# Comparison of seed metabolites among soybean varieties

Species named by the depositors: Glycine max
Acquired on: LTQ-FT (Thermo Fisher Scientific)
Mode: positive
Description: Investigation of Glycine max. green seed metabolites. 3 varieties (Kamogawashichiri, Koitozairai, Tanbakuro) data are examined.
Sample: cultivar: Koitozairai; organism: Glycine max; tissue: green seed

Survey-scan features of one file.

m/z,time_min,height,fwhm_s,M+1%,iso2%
1087.569,33.63,8.4e3,11,46,-
677.374,33.72,9.3e3,13,21,-
519.757,33.72,7.7e3,24,-,-
1039.546,33.76,1.3e5,27,53,15
1040.048,33.76,4.3e4,24,161,-
893.489,33.76,2.7e4,18,55,13
1039.477,33.76,2.0e4,27,61,17
380.032,33.76,9.7e3,21,-,-
404.207,33.76,7.1e3,13,-,-
761.448,33.81,8.6e3,24,66,-
743.437,33.81,7.5e3,21,57,-
1039.908,33.81,7.4e3,21,165,-
1039.574,33.85,2.1e4,21,73,-
1039.405,33.85,1.8e4,24,66,-
1039.443,33.85,1.8e4,24,-,-
1039.499,33.85,1.4e4,24,66,23
1039.945,33.85,7.0e3,24,-,-
235.180,34.16,1.7e4,66,14,-
1115.564,34.20,1.1e4,13,71,26
966.519,34.33,7.5e3,13,88,-
893.491,34.38,5.2e4,13,57,-
761.449,34.38,1.2e4,16,63,18
694.401,34.47,8.0e3,13,42,-
923.335,34.69,8.5e3,14,45,14
923.501,34.72,7.0e5,16,55,18
923.529,34.72,1.0e5,14,43,12
461.744,34.72,3.3e4,16,45,-
461.752,34.72,3.2e4,14,43,-
461.737,34.72,3.1e4,16,47,-
461.766,34.72,1.5e4,14,45,-
307.835,34.72,9.8e3,11,45,-
925.480,34.72,8.7e3,16,23,-
461.717,34.72,7.9e3,16,50,-
461.760,34.72,7.2e3,11,43,-
380.032,34.78,1.2e4,94,-,-
1009.502,34.85,9.6e3,12,53,-
1039.547,34.92,1.0e4,16,51,16
714.552,35.00,2.9e4,152,-,-
476.277,35.04,1.0e4,12,28,-
810.415,35.08,1.6e4,497,42,-
715.556,35.12,1.5e4,207,-,-
1139.654,35.12,8.4e3,35,-,-
235.180,35.17,1.6e4,40,-,-
893.490,35.43,3.8e5,15,55,13
893.992,35.43,9.9e4,13,19,2
446.740,35.43,1.8e4,15,51,-
446.733,35.43,1.4e4,15,46,-
893.970,35.43,1.4e4,11,19,-
910.517,35.43,1.4e4,18,45,-
1339.732,35.43,1.4e4,11,108,-
446.747,35.43,1.1e4,15,40,-
476.277,35.71,1.4e4,12,26,-
679.391,35.91,8.3e3,10,60,-
696.417,35.91,7.9e3,15,-,-
235.180,36.07,1.7e4,49,-,-
449.266,36.11,1.6e4,39,38,-
235.180,36.52,1.6e4,20,-,-
235.180,36.93,1.7e4,102,-,-
610.284,36.97,8.0e3,1031,-,-
235.181,37.06,1.8e4,10,4,-
518.324,37.26,6.1e4,14,26,3
597.303,37.26,1.4e4,17,44,-
332.280,37.26,7.4e3,26,-,-
714.507,37.51,2.3e4,291,54,14
478.293,37.58,6.5e4,13,30,-
810.917,37.62,1.5e4,493,-,-
478.277,37.62,9.5e3,13,25,-
376.306,37.69,8.6e3,16,-,-
235.181,38.05,1.6e4,9,-,-
380.032,38.05,1.1e4,164,-,-
518.324,38.08,4.9e4,16,23,4
515.333,38.16,9.1e3,13,47,38
497.311,38.19,9.6e4,13,18,3
515.322,38.19,5.4e4,13,8,6
532.348,38.19,4.4e4,13,38,8
1046.664,38.19,1.8e4,11,70,25
1029.637,38.19,1.4e4,11,60,-
353.268,38.19,9.8e3,13,-,-
516.325,38.19,8.2e3,13,42,-
1011.626,38.19,7.3e3,11,-,-
515.341,38.19,7.2e3,13,-,-
532.329,38.19,7.0e3,13,40,-
478.293,38.39,1.9e4,14,32,-
235.180,38.46,1.7e4,19,16,-
515.322,38.79,2.0e4,13,15,-
235.180,38.84,1.7e4,18,14,-
532.348,38.84,1.0e4,13,37,-
380.032,38.88,1.1e4,46,-,-
235.181,39.04,1.6e4,10,-,-
738.507,39.17,3.5e4,199,-,-
235.181,39.33,1.6e4,10,18,-
380.032,39.33,9.7e3,42,-,-
739.511,39.58,1.7e4,204,-,-
235.180,39.92,1.7e4,47,-,-
380.032,39.92,9.6e3,15,-,-
745.502,40.62,9.5e3,308,-,-
534.364,40.82,1.7e4,14,17,-
517.337,40.82,1.2e4,14,24,-
499.327,40.82,1.1e4,12,37,-
520.340,40.93,2.6e5,22,36,3
